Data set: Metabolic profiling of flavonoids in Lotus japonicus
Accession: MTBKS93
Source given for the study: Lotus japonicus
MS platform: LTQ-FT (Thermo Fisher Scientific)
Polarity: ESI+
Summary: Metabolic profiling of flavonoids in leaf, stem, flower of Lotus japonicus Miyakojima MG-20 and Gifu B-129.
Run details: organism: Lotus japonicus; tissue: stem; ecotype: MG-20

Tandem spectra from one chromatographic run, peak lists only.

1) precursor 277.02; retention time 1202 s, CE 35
{"mzs": [97.99, 260.09, 261.18],
 "intensities": [100, 73, 4]}

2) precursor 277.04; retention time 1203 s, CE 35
{"mzs": [98.00, 180.14, 260.07, 261.15],
 "intensities": [100, 3, 75, 5]}

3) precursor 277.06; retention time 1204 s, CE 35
{"mzs": [97.98, 260.07, 261.18],
 "intensities": [100, 73, 6]}

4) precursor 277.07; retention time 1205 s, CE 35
{"mzs": [98.02, 260.10, 261.08],
 "intensities": [100, 71, 5]}

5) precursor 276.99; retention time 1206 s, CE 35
{"mzs": [98.00, 260.04],
 "intensities": [100, 88]}

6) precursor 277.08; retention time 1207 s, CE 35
{"mzs": [97.99, 260.12, 261.22],
 "intensities": [100, 78, 5]}

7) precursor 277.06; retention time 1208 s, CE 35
{"mzs": [98.03, 260.08, 261.14],
 "intensities": [100, 86, 4]}

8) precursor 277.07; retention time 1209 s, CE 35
{"mzs": [97.98, 260.12, 261.12],
 "intensities": [100, 78, 6]}

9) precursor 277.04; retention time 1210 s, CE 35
{"mzs": [98.00, 260.09, 261.24],
 "intensities": [100, 85, 6]}

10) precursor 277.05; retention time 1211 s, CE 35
{"mzs": [98.00, 260.06, 261.20],
 "intensities": [100, 100, 7]}

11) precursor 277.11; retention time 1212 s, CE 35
{"mzs": [97.96, 260.11, 261.20],
 "intensities": [100, 84, 8]}

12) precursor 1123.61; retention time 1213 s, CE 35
{"mzs": [994.55, 995.60, 1037.60, 1065.58, 1066.61, 1067.65, 1095.62, 1105.60, 1106.62, 1107.72],
 "intensities": [7, 4, 3, 100, 59, 17, 3, 21, 15, 5]}

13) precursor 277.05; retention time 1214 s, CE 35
{"mzs": [97.96, 260.12, 261.12],
 "intensities": [100, 83, 4]}

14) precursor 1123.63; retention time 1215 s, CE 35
{"mzs": [863.44, 994.54, 995.64, 1037.60, 1038.68, 1065.64, 1066.62, 1067.62, 1095.63, 1105.61, 1106.64, 1107.64],
 "intensities": [3, 7, 4, 3, 4, 100, 59, 17, 4, 23, 15, 5]}

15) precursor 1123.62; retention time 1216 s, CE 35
{"mzs": [994.63, 995.64, 1037.63, 1065.60, 1066.62, 1067.63, 1105.66, 1106.67, 1107.64],
 "intensities": [6, 6, 3, 100, 71, 18, 24, 17, 4]}

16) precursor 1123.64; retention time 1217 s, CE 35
{"mzs": [863.42, 994.63, 995.59, 1037.68, 1065.66, 1066.64, 1067.62, 1095.70, 1105.68, 1106.65, 1107.70],
 "intensities": [3, 6, 4, 3, 100, 59, 19, 3, 25, 14, 5]}

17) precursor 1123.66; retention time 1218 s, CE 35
{"mzs": [994.56, 995.65, 1037.70, 1065.65, 1066.63, 1067.71, 1095.77, 1105.67, 1106.67, 1107.69],
 "intensities": [7, 4, 3, 100, 56, 19, 3, 22, 16, 6]}

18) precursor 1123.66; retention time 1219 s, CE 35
{"mzs": [994.53, 995.66, 1037.59, 1065.63, 1066.62, 1067.63, 1095.77, 1105.67, 1106.72, 1107.83],
 "intensities": [5, 5, 4, 100, 59, 20, 3, 24, 15, 4]}

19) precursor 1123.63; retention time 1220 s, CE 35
{"mzs": [994.62, 995.55, 1037.64, 1065.62, 1066.62, 1067.58, 1095.61, 1105.65, 1106.64, 1107.76],
 "intensities": [8, 5, 4, 100, 59, 20, 4, 25, 15, 5]}

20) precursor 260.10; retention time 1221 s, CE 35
{"mzs": [98.01, 99.07, 140.09, 242.12, 243.09],
 "intensities": [100, 6, 4, 35, 3]}

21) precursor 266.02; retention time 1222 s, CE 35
{"mzs": [249.06],
 "intensities": [100]}

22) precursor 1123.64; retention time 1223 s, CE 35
{"mzs": [994.62, 1037.68, 1065.58, 1066.60, 1067.60, 1105.66, 1106.64, 1107.69],
 "intensities": [7, 3, 100, 63, 17, 25, 15, 5]}

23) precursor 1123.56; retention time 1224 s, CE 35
{"mzs": [994.62, 995.65, 1037.55, 1065.61, 1066.64, 1067.62, 1095.59, 1105.66, 1106.67],
 "intensities": [8, 4, 3, 100, 59, 14, 4, 22, 15]}

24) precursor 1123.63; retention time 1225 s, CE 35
{"mzs": [994.65, 995.59, 1037.60, 1065.58, 1066.60, 1067.61, 1105.61, 1106.65, 1107.59],
 "intensities": [9, 5, 3, 100, 61, 17, 24, 15, 5]}

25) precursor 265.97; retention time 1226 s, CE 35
{"mzs": [249.10],
 "intensities": [100]}

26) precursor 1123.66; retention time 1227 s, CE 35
{"mzs": [863.47, 994.54, 995.56, 1038.71, 1065.62, 1066.62, 1067.64, 1095.58, 1105.66, 1106.68, 1107.79],
 "intensities": [3, 6, 4, 3, 100, 65, 21, 4, 23, 15, 6]}

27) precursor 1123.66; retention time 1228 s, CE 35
{"mzs": [994.59, 995.62, 1037.66, 1065.62, 1066.63, 1067.60, 1095.69, 1105.69, 1106.67, 1107.72],
 "intensities": [6, 4, 4, 100, 61, 19, 4, 25, 15, 6]}

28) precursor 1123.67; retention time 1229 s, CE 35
{"mzs": [994.61, 995.55, 1037.66, 1065.61, 1066.62, 1067.69, 1105.63, 1106.68, 1107.70],
 "intensities": [9, 4, 4, 100, 55, 20, 23, 15, 5]}

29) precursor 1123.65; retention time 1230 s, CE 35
{"mzs": [994.54, 995.56, 1037.57, 1065.60, 1066.62, 1067.62, 1105.61, 1106.62, 1107.68],
 "intensities": [7, 4, 4, 100, 61, 21, 22, 15, 5]}

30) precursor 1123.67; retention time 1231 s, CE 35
{"mzs": [994.50, 995.55, 1065.60, 1066.61, 1067.72, 1095.64, 1105.67, 1106.69, 1107.76],
 "intensities": [6, 3, 100, 60, 17, 4, 22, 14, 4]}

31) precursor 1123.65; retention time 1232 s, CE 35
{"mzs": [994.60, 995.60, 1037.62, 1065.63, 1066.63, 1067.62, 1095.64, 1105.68, 1106.65, 1107.56],
 "intensities": [7, 6, 4, 100, 59, 17, 3, 22, 15, 4]}

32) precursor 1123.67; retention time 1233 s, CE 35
{"mzs": [994.58, 995.53, 1037.69, 1065.61, 1066.64, 1067.66, 1105.62, 1106.64, 1107.60],
 "intensities": [7, 5, 4, 100, 61, 17, 23, 18, 5]}

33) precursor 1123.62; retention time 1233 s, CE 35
{"mzs": [994.59, 995.58, 1037.67, 1065.63, 1066.64, 1067.60, 1095.55, 1105.63, 1106.65, 1107.66],
 "intensities": [8, 4, 4, 100, 61, 16, 4, 24, 14, 5]}

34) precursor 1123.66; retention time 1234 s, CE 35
{"mzs": [994.58, 995.63, 1037.60, 1038.58, 1065.63, 1066.62, 1067.66, 1095.63, 1105.67, 1106.62, 1107.79],
 "intensities": [7, 4, 3, 3, 100, 57, 23, 4, 23, 14, 6]}

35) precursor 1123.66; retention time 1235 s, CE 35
{"mzs": [994.61, 995.58, 1037.70, 1065.65, 1066.61, 1067.58, 1105.68, 1106.66, 1107.64],
 "intensities": [7, 5, 4, 100, 59, 21, 24, 13, 4]}

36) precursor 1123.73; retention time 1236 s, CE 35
{"mzs": [994.62, 995.61, 1037.63, 1065.63, 1066.63, 1067.67, 1095.66, 1105.65, 1106.68, 1107.78],
 "intensities": [7, 4, 4, 100, 59, 20, 4, 24, 14, 5]}

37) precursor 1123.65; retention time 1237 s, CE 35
{"mzs": [863.53, 994.52, 995.65, 1037.66, 1038.57, 1065.62, 1066.62, 1067.65, 1095.72, 1105.71, 1106.63, 1107.64],
 "intensities": [4, 7, 3, 4, 3, 100, 61, 19, 3, 23, 15, 7]}

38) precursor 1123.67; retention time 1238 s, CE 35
{"mzs": [994.57, 995.58, 1037.68, 1065.64, 1066.64, 1067.65, 1095.56, 1105.63, 1106.65, 1107.65],
 "intensities": [7, 3, 4, 100, 59, 18, 4, 21, 14, 5]}

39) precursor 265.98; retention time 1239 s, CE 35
{"mzs": [249.06],
 "intensities": [100]}

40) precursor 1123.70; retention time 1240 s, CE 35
{"mzs": [994.59, 995.60, 1037.62, 1065.61, 1066.66, 1067.63, 1095.61, 1105.65, 1106.67, 1107.78],
 "intensities": [7, 4, 3, 100, 57, 20, 4, 24, 18, 6]}

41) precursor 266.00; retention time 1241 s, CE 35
{"mzs": [249.15],
 "intensities": [100]}

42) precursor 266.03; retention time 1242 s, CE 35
{"mzs": [249.05],
 "intensities": [100]}

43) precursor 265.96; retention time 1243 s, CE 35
{"mzs": [249.02],
 "intensities": [100]}

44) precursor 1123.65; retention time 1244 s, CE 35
{"mzs": [994.61, 995.53, 1065.65, 1066.64, 1067.74, 1105.58, 1106.63, 1107.66],
 "intensities": [6, 4, 100, 60, 18, 21, 16, 6]}

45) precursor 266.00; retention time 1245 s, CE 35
{"mzs": [249.15],
 "intensities": [100]}

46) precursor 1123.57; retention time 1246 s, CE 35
{"mzs": [994.62, 995.63, 1037.70, 1038.68, 1065.59, 1066.63, 1067.65, 1095.66, 1105.63, 1106.67, 1107.66],
 "intensities": [9, 4, 3, 4, 100, 66, 16, 4, 25, 15, 5]}

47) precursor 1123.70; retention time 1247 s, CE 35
{"mzs": [994.54, 995.55, 1037.60, 1065.55, 1066.61, 1067.62, 1095.67, 1105.59, 1106.64, 1107.76],
 "intensities": [8, 5, 3, 100, 64, 19, 4, 24, 13, 4]}

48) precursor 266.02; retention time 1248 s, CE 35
{"mzs": [249.00],
 "intensities": [100]}

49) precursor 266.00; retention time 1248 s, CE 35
{"mzs": [249.03],
 "intensities": [100]}

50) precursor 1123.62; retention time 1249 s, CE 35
{"mzs": [994.56, 995.64, 1037.61, 1038.55, 1065.57, 1066.63, 1067.70, 1095.61, 1105.60, 1106.62, 1107.67],
 "intensities": [8, 4, 4, 3, 100, 66, 20, 3, 25, 15, 5]}

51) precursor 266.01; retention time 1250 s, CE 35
{"mzs": [249.05],
 "intensities": [100]}

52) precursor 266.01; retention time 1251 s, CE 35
{"mzs": [249.07],
 "intensities": [100]}

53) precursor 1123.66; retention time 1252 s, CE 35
{"mzs": [994.60, 995.52, 1037.65, 1065.59, 1066.60, 1067.59, 1095.65, 1105.60, 1106.64, 1107.77],
 "intensities": [6, 3, 4, 100, 62, 22, 3, 21, 17, 5]}

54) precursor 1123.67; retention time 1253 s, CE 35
{"mzs": [994.57, 995.54, 1037.75, 1065.67, 1066.65, 1067.66, 1095.58, 1105.66, 1106.68, 1107.72],
 "intensities": [7, 4, 4, 100, 60, 19, 4, 22, 15, 5]}

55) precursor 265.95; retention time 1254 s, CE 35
{"mzs": [249.04],
 "intensities": [100]}

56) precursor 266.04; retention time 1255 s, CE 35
{"mzs": [249.03],
 "intensities": [100]}

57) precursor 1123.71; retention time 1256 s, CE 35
{"mzs": [994.57, 995.63, 1037.58, 1038.69, 1065.58, 1066.61, 1067.72, 1095.55, 1105.63, 1106.66, 1107.73],
 "intensities": [8, 5, 3, 3, 100, 67, 23, 4, 21, 15, 4]}

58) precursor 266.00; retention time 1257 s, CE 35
{"mzs": [249.06],
 "intensities": [100]}

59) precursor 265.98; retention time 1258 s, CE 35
{"mzs": [249.02],
 "intensities": [100]}

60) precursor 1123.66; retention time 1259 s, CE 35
{"mzs": [994.65, 995.62, 1037.54, 1038.61, 1065.61, 1066.60, 1067.70, 1095.68, 1105.62, 1106.63, 1107.71],
 "intensities": [8, 7, 4, 4, 100, 69, 19, 5, 19, 17, 7]}

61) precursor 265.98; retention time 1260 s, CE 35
{"mzs": [248.49, 249.15],
 "intensities": [7, 100]}

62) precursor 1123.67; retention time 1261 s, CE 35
{"mzs": [994.53, 995.58, 1037.72, 1065.60, 1066.65, 1067.68, 1095.57, 1105.65, 1106.64, 1107.76],
 "intensities": [7, 5, 4, 100, 61, 19, 4, 22, 15, 6]}

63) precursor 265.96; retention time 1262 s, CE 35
{"mzs": [249.06],
 "intensities": [100]}

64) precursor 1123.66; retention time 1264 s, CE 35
{"mzs": [994.53, 995.67, 1065.66, 1066.65, 1067.62, 1095.74, 1105.66, 1106.62, 1107.65],
 "intensities": [7, 4, 100, 59, 20, 3, 24, 13, 5]}

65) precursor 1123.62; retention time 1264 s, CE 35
{"mzs": [863.38, 994.56, 995.53, 1037.64, 1038.59, 1065.59, 1066.63, 1067.69, 1095.65, 1105.58, 1106.64, 1107.69],
 "intensities": [3, 7, 5, 4, 3, 100, 69, 17, 3, 24, 17, 5]}

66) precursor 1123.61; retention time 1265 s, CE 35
{"mzs": [994.56, 995.69, 1065.66, 1066.62, 1067.58, 1095.65, 1105.69, 1106.64, 1107.64],
 "intensities": [7, 5, 100, 68, 19, 5, 24, 17, 5]}

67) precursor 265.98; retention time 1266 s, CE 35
{"mzs": [249.05],
 "intensities": [100]}

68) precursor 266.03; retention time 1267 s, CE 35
{"mzs": [249.07],
 "intensities": [100]}

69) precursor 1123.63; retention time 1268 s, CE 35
{"mzs": [994.57, 995.56, 1037.61, 1065.58, 1066.64, 1067.62, 1095.56, 1105.62, 1106.67, 1107.67],
 "intensities": [7, 5, 3, 100, 63, 19, 3, 24, 15, 4]}

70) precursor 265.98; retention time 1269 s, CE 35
{"mzs": [249.05],
 "intensities": [100]}

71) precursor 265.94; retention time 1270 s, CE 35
{"mzs": [249.01],
 "intensities": [100]}

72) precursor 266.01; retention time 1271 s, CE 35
{"mzs": [249.09],
 "intensities": [100]}

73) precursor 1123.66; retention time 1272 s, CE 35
{"mzs": [994.53, 995.54, 1038.71, 1065.57, 1066.63, 1067.67, 1095.68, 1105.62, 1106.67, 1107.75],
 "intensities": [8, 4, 4, 100, 65, 19, 4, 22, 17, 6]}

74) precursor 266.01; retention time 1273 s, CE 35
{"mzs": [249.13],
 "intensities": [100]}

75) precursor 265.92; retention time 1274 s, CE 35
{"mzs": [249.03],
 "intensities": [100]}

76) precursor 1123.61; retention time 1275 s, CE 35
{"mzs": [994.59, 995.57, 1037.63, 1038.65, 1065.62, 1066.66, 1067.66, 1095.64, 1105.66, 1106.70, 1107.77],
 "intensities": [8, 5, 5, 3, 100, 62, 20, 3, 22, 15, 5]}

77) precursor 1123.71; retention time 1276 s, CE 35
{"mzs": [994.60, 995.58, 1037.66, 1038.68, 1065.60, 1066.61, 1067.65, 1095.57, 1105.69, 1106.68, 1107.66],
 "intensities": [7, 5, 4, 4, 100, 62, 20, 4, 24, 17, 5]}

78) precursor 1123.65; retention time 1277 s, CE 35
{"mzs": [994.61, 995.56, 1037.65, 1065.61, 1066.61, 1067.63, 1095.70, 1105.64, 1106.67, 1107.67],
 "intensities": [7, 4, 4, 100, 69, 20, 3, 23, 15, 5]}

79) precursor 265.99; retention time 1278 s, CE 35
{"mzs": [249.05],
 "intensities": [100]}

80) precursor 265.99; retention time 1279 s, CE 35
{"mzs": [249.08],
 "intensities": [100]}

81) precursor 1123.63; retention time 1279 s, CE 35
{"mzs": [994.56, 995.56, 1037.67, 1065.66, 1066.61, 1067.65, 1105.68, 1106.76, 1107.67],
 "intensities": [8, 4, 4, 100, 56, 26, 26, 15, 3]}

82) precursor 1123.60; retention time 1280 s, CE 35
{"mzs": [994.57, 995.59, 1037.72, 1038.74, 1065.66, 1066.64, 1067.68, 1095.65, 1105.64, 1106.68, 1107.71],
 "intensities": [7, 4, 4, 3, 100, 57, 18, 3, 22, 14, 4]}

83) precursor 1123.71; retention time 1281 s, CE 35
{"mzs": [994.54, 995.53, 1037.61, 1038.58, 1065.59, 1066.62, 1067.63, 1095.54, 1105.62, 1106.58, 1107.76],
 "intensities": [8, 5, 4, 3, 100, 63, 21, 4, 25, 17, 5]}

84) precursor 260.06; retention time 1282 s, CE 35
{"mzs": [97.96, 99.08, 140.06, 242.14, 243.21],
 "intensities": [100, 6, 4, 33, 3]}

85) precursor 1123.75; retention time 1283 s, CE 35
{"mzs": [994.56, 995.64, 1037.60, 1065.60, 1066.67, 1067.62, 1095.61, 1105.61, 1106.62, 1107.69],
 "intensities": [7, 5, 3, 100, 67, 21, 4, 24, 16, 5]}

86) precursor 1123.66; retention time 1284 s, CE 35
{"mzs": [994.61, 995.57, 1065.59, 1066.63, 1067.64, 1095.60, 1105.65, 1106.65, 1107.68],
 "intensities": [8, 4, 100, 65, 21, 4, 28, 16, 6]}

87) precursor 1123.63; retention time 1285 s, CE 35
{"mzs": [994.56, 995.52, 1037.52, 1065.59, 1066.61, 1067.64, 1095.63, 1105.60, 1106.66, 1107.75],
 "intensities": [8, 5, 4, 100, 64, 19, 4, 25, 18, 5]}

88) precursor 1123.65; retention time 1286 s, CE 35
{"mzs": [994.56, 995.66, 1037.62, 1065.58, 1066.61, 1067.65, 1095.55, 1105.60, 1106.64, 1107.68],
 "intensities": [8, 3, 4, 100, 58, 20, 3, 24, 14, 7]}

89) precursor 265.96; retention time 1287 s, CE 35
{"mzs": [249.02],
 "intensities": [100]}

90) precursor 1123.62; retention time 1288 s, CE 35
{"mzs": [994.58, 995.56, 1037.67, 1065.64, 1066.68, 1067.74, 1095.69, 1105.66, 1106.72, 1107.77],
 "intensities": [8, 5, 4, 100, 57, 19, 4, 23, 15, 5]}

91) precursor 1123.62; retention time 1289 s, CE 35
{"mzs": [994.56, 995.58, 1037.61, 1065.59, 1066.60, 1067.74, 1105.62, 1106.64, 1107.64],
 "intensities": [8, 4, 4, 100, 61, 19, 25, 17, 6]}
